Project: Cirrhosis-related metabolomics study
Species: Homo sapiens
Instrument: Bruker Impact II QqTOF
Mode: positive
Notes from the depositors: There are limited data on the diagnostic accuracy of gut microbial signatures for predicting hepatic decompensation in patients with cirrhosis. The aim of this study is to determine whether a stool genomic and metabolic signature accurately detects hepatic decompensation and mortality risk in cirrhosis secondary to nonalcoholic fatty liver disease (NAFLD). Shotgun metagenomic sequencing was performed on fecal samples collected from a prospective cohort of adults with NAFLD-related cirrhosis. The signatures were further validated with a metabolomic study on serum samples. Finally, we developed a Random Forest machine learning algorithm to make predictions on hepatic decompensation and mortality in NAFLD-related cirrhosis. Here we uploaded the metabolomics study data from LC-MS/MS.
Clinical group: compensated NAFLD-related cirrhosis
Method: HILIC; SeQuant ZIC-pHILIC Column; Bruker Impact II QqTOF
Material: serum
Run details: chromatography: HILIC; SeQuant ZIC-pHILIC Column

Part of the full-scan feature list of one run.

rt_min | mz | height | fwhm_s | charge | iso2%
0.82 | 168.070 | 6.2e2 | 7 | - | -
0.82 | 305.186 | 5.4e2 | 13 | - | -
0.83 | 268.015 | 9.2e2 | 36 | - | -
0.83 | 297.243 | 6.6e2 | 25 | - | -
0.83 | 211.169 | 6.4e2 | 15 | - | -
0.83 | 420.334 | 5.8e2 | 7 | - | -
0.83 | 185.154 | 5.0e2 | 10 | - | -
0.87 | 433.242 | 9.2e2 | 29 | - | -
0.87 | 115.071 | 6.4e2 | 9 | - | -
0.87 | 621.394 | 4.7e2 | 20 | - | -
0.87 | 313.273 | 4.0e2 | 7 | - | -
0.90 | 73.065 | 7.8e2 | 65 | - | -
0.90 | 128.026 | 5.7e2 | 20 | - | -
0.90 | 123.081 | 5.6e2 | 11 | - | -
0.90 | 123.056 | 6.2e2 | 35 | - | -
0.90 | 147.114 | 5.0e2 | 5 | - | -
0.90 | 371.313 | 4.3e2 | 12 | - | -
0.94 | 89.071 | 5.0e2 | 12 | - | -
0.94 | 251.990 | 3.5e2 | 5 | - | -
0.94 | 269.211 | 6.1e2 | 20 | - | -
0.96 | 296.116 | 6.8e2 | 25 | - | -
0.96 | 345.206 | 6.5e2 | 25 | - | -
0.97 | 132.121 | 5.6e2 | 9 | - | -
0.97 | 102.128 | 5.0e2 | 12 | - | -
0.97 | 314.147 | 4.9e2 | 16 | - | -
0.97 | 305.186 | 4.9e2 | 10 | - | -
0.97 | 128.081 | 4.2e2 | 8 | - | -
0.99 | 311.294 | 8.5e2 | 53 | - | -
0.99 | 378.091 | 6.8e2 | 10 | - | -
0.99 | 229.200 | 5.8e2 | 7 | - | -
1.03 | 339.346 | 7.4e2 | 22 | - | -
1.03 | 117.091 | 5.9e2 | 12 | - | -
1.03 | 155.107 | 5.7e2 | 16 | - | -
1.03 | 382.082 | 3.8e2 | 7 | - | -
1.05 | 246.207 | 1.0e3 | 8 | - | -
1.05 | 315.231 | 9.8e2 | 17 | - | -
1.05 | 159.065 | 5.8e2 | 7 | - | -
1.05 | 126.054 | 5.1e2 | 7 | - | -
1.05 | 185.152 | 5.8e2 | 8 | - | -
1.05 | 192.168 | 4.0e2 | 10 | - | -
